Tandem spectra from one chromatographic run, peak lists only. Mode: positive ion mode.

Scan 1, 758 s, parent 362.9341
[90.9795, 16%]
[158.9630, 100%]
[159.9651, 14%]
[193.1663, 15%]
[195.0072, 13%]
[213.0597, 18%]
[226.9517, 21%]
[227.9579, 17%]
[230.0598, 24%]
[233.1311, 13%]
[242.0451, 16%]
[295.1030, 15%]
[347.1090, 13%]
[361.3643, 17%]

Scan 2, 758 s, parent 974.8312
[158.9670, 15%]
[179.1016, 16%]
[226.9528, 94%]
[227.9399, 16%]
[362.9198, 40%]
[430.9101, 100%]
[430.9890, 18%]
[498.9076, 85%]
[499.9022, 15%]
[566.8842, 87%]
[634.8580, 35%]
[636.9001, 18%]
[702.8589, 24%]
[767.9525, 17%]

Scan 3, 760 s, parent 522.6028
[135.0065, 32%]
[158.9663, 31%]
[162.9439, 21%]
[226.9557, 33%]
[277.1588, 17%]
[287.1943, 16%]
[298.8996, 17%]
[329.2434, 17%]
[362.9435, 16%]
[387.1754, 15%]
[409.8986, 19%]
[419.2589, 19%]
[455.3571, 23%]
[522.5988, 100%]

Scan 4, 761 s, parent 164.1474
[94.0719, 10%]
[107.0738, 22%]
[117.0661, 11%]
[118.0629, 9%]
[120.0818, 38%]
[133.1034, 9%]
[134.0967, 76%]
[135.1048, 100%]
[136.1100, 20%]
[137.1191, 13%]
[146.0969, 12%]
[148.1120, 38%]
[149.1195, 21%]
[164.1434, 41%]

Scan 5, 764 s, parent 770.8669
[158.9687, 14%]
[161.0241, 5%]
[177.0833, 5%]
[226.9520, 100%]
[227.9568, 7%]
[280.2323, 6%]
[294.9343, 11%]
[345.1247, 5%]
[362.9244, 48%]
[363.9335, 6%]
[430.9119, 33%]
[431.8918, 5%]
[498.9024, 13%]
[566.8895, 11%]

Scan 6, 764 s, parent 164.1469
[91.0526, 10%]
[95.0822, 10%]
[105.0632, 11%]
[112.9513, 10%]
[120.0809, 35%]
[121.0878, 10%]
[134.0964, 58%]
[135.1051, 100%]
[136.0794, 22%]
[136.1092, 29%]
[148.1119, 25%]
[149.1228, 14%]
[150.1235, 10%]
[164.1454, 19%]

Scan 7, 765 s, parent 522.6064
[90.9785, 56%]
[158.9750, 100%]
[191.0700, 62%]
[216.9409, 77%]
[249.1089, 50%]
[270.3137, 67%]
[298.9205, 53%]
[300.9057, 55%]
[366.9015, 55%]
[387.1719, 58%]
[431.2923, 57%]
[434.9163, 51%]
[483.3947, 78%]
[500.1203, 50%]

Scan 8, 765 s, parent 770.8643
[158.9635, 9%]
[184.0822, 5%]
[218.9334, 6%]
[226.9530, 100%]
[265.9576, 7%]
[294.9382, 6%]
[362.9255, 40%]
[363.9276, 10%]
[364.9305, 7%]
[430.9142, 38%]
[432.9265, 6%]
[466.2412, 5%]
[469.8967, 5%]
[498.9005, 7%]

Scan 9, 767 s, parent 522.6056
[162.9393, 96%]
[194.0834, 82%]
[196.0012, 100%]
[200.9440, 82%]
[226.9577, 77%]
[237.1263, 88%]
[249.9174, 81%]
[271.1133, 96%]
[282.3056, 91%]
[299.1483, 93%]
[480.8175, 89%]
[483.2994, 81%]
[487.3549, 79%]
[490.8275, 82%]

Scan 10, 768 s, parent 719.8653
[133.9799, 16%]
[158.9628, 25%]
[165.0776, 16%]
[216.9237, 18%]
[226.9514, 100%]
[243.9410, 22%]
[309.9806, 20%]
[310.9140, 18%]
[345.1661, 17%]
[354.9062, 17%]
[378.9059, 18%]
[379.9185, 18%]
[430.9337, 27%]
[447.8928, 24%]

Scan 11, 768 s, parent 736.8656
[158.9613, 19%]
[159.9608, 18%]
[226.9522, 100%]
[227.0075, 22%]
[242.9139, 20%]
[294.9369, 21%]
[352.9016, 18%]
[362.9308, 26%]
[363.9256, 36%]
[430.9168, 46%]
[533.2039, 17%]
[569.3187, 17%]
[634.8717, 23%]
[702.8740, 30%]

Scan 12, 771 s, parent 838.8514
[158.9664, 13%]
[226.9525, 100%]
[294.9395, 10%]
[295.9448, 11%]
[309.9926, 9%]
[362.9272, 73%]
[363.9306, 16%]
[364.9396, 8%]
[430.9137, 97%]
[431.9138, 16%]
[498.9041, 36%]
[498.9550, 9%]
[567.2281, 8%]
[634.8950, 11%]

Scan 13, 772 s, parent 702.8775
[158.9664, 7%]
[226.9530, 100%]
[294.9413, 8%]
[362.9302, 27%]
[430.9187, 13%]
[502.8833, 4%]

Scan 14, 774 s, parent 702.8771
[158.9633, 16%]
[226.9520, 100%]
[227.9570, 7%]
[294.9416, 21%]
[362.9285, 38%]
[363.9278, 4%]
[430.9168, 14%]

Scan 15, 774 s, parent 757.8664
[158.9661, 36%]
[226.9528, 100%]
[270.9796, 18%]
[362.9269, 26%]
[430.9104, 42%]
[431.9179, 21%]
[484.9551, 18%]
[488.8673, 25%]
[498.8985, 19%]
[502.8716, 19%]
[596.9205, 17%]
[605.9202, 20%]
[608.8810, 19%]
[706.2645, 18%]

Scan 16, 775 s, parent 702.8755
[158.9638, 11%]
[226.9515, 100%]
[227.9561, 9%]
[228.9533, 5%]
[294.9350, 17%]
[362.9268, 18%]
[430.9131, 18%]
[566.8899, 4%]

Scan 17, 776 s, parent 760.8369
[200.9471, 15%]
[216.9210, 47%]
[226.9525, 100%]
[352.8979, 25%]
[354.9068, 15%]
[364.9406, 16%]
[409.1617, 20%]
[420.8825, 23%]
[430.9116, 25%]
[472.8997, 30%]
[476.8880, 16%]
[502.8848, 15%]
[540.8941, 21%]
[644.8320, 16%]

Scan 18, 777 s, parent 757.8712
[200.9596, 25%]
[216.9149, 20%]
[226.9523, 100%]
[270.9744, 24%]
[336.9225, 27%]
[362.9337, 24%]
[420.8891, 71%]
[430.9186, 25%]
[488.8753, 23%]
[489.0476, 21%]
[498.9034, 30%]
[556.8524, 25%]
[609.8300, 20%]
[676.8757, 27%]

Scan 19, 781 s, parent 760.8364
[158.9678, 16%]
[216.9265, 20%]
[226.9540, 100%]
[294.9445, 12%]
[336.9341, 20%]
[352.9023, 23%]
[354.8979, 21%]
[362.9364, 28%]
[404.9211, 18%]
[420.8838, 34%]
[472.8976, 20%]
[486.9096, 12%]
[498.9066, 16%]
[757.6584, 20%]

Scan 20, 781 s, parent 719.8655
[158.9668, 35%]
[184.0777, 25%]
[226.9534, 100%]
[242.9222, 21%]
[243.9523, 26%]
[311.9254, 20%]
[335.9718, 23%]
[336.9195, 20%]
[362.9204, 33%]
[430.9197, 26%]
[452.2805, 25%]
[460.9301, 19%]
[480.8813, 22%]
[570.8889, 25%]

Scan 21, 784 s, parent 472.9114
[135.0008, 14%]
[174.9473, 14%]
[200.9502, 100%]
[201.0448, 14%]
[220.9157, 11%]
[226.9531, 15%]
[233.0640, 13%]
[240.9237, 12%]
[262.7885, 13%]
[312.8698, 14%]
[443.1679, 12%]
[453.7884, 17%]
[471.3261, 25%]
[471.3772, 14%]

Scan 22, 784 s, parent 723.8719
[105.0712, 16%]
[158.9658, 20%]
[200.9531, 24%]
[226.9523, 100%]
[294.9411, 30%]
[336.9234, 17%]
[352.1210, 16%]
[362.9226, 20%]
[383.0004, 16%]
[430.9135, 27%]
[453.8817, 19%]
[472.9170, 23%]
[516.9078, 16%]
[540.8889, 31%]

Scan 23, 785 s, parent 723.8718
[158.9643, 23%]
[226.9506, 100%]
[227.9543, 11%]
[336.9230, 25%]
[362.9245, 37%]
[363.9187, 15%]
[404.9091, 18%]
[430.9184, 31%]
[472.9011, 22%]
[498.9064, 11%]
[499.9064, 11%]
[540.8898, 29%]
[621.4276, 11%]
[676.8629, 12%]

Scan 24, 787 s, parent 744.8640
[158.9567, 11%]
[184.0650, 13%]
[200.9407, 58%]
[226.9369, 51%]
[242.9158, 10%]
[265.9493, 12%]
[268.9227, 11%]
[270.9565, 10%]
[336.9045, 100%]
[362.9070, 9%]
[404.8889, 41%]
[430.8929, 9%]
[472.8692, 20%]
[650.8190, 11%]

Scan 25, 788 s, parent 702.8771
[158.9568, 14%]
[226.9381, 65%]
[294.9222, 10%]
[362.9041, 76%]
[363.9110, 5%]
[364.9008, 4%]
[430.8876, 100%]
[431.8873, 6%]
[432.8941, 4%]
[498.8709, 20%]
[566.8521, 11%]
[634.8340, 6%]

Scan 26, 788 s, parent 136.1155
[92.0429, 13%]
[93.0537, 11%]
[94.0593, 16%]
[96.0796, 16%]
[106.0606, 40%]
[107.0645, 15%]
[118.0588, 11%]
[120.0730, 100%]
[121.0833, 80%]
[122.0824, 15%]
[130.0616, 14%]
[132.0682, 15%]
[133.0793, 12%]
[134.0875, 43%]

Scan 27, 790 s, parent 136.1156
[105.0713, 9%]
[105.9810, 9%]
[106.0646, 9%]
[107.0717, 8%]
[108.0769, 5%]
[119.0705, 20%]
[120.0828, 29%]
[121.0889, 100%]
[122.0910, 9%]
[122.8989, 4%]
[132.0813, 10%]
[134.0973, 12%]

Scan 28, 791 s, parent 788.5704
[146.9826, 15%]
[158.9679, 12%]
[226.9524, 39%]
[242.9264, 11%]
[362.9270, 13%]
[430.9179, 10%]
[446.8942, 11%]
[514.8983, 12%]
[583.5125, 13%]
[605.4882, 26%]
[606.4904, 13%]
[729.4818, 100%]
[730.4861, 44%]
[731.4821, 23%]

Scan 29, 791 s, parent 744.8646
[158.9622, 29%]
[184.0707, 11%]
[200.9547, 64%]
[226.9525, 47%]
[228.9536, 11%]
[336.9297, 100%]
[362.9247, 26%]
[378.9120, 15%]
[404.9121, 59%]
[430.9136, 15%]
[472.8858, 16%]
[514.8921, 13%]
[611.0134, 11%]
[741.4859, 12%]

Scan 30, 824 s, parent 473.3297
[149.0495, 39%]
[170.9510, 20%]
[200.0627, 100%]
[202.9971, 18%]
[207.0678, 30%]
[223.0660, 41%]
[224.0778, 17%]
[351.0100, 19%]
[351.8494, 17%]
[396.8377, 20%]
[412.8824, 18%]
[429.8185, 18%]
[432.8540, 22%]
[473.3260, 94%]

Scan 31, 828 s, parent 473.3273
[133.0522, 16%]
[200.0633, 53%]
[202.0664, 16%]
[207.0675, 23%]
[208.0702, 18%]
[223.0653, 26%]
[232.0241, 15%]
[294.9091, 21%]
[306.8422, 16%]
[352.3615, 15%]
[396.9096, 18%]
[413.3280, 15%]
[418.3278, 16%]
[473.3208, 100%]

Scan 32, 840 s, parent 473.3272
[149.0469, 25%]
[207.0675, 30%]
[223.0638, 40%]
[224.0617, 22%]
[241.0773, 18%]
[265.0005, 19%]
[299.3614, 20%]
[347.8812, 18%]
[350.9055, 20%]
[355.8587, 19%]
[358.9891, 18%]
[395.8669, 19%]
[414.8702, 19%]
[473.3221, 100%]

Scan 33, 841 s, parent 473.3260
[200.0709, 16%]
[207.0766, 49%]
[208.0796, 15%]
[222.9485, 14%]
[268.1357, 19%]
[290.8849, 18%]
[353.3285, 18%]
[359.3581, 17%]
[370.8879, 17%]
[385.8181, 15%]
[412.9186, 15%]
[413.2685, 16%]
[414.9593, 15%]
[473.3281, 100%]

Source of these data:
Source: Porites compressa
Instrument: maXis
Method: maXis
Material: coral
Health: bleached
Project: Coral Workshop Data Hawaii Institute of Marine Biology
Tags: coral
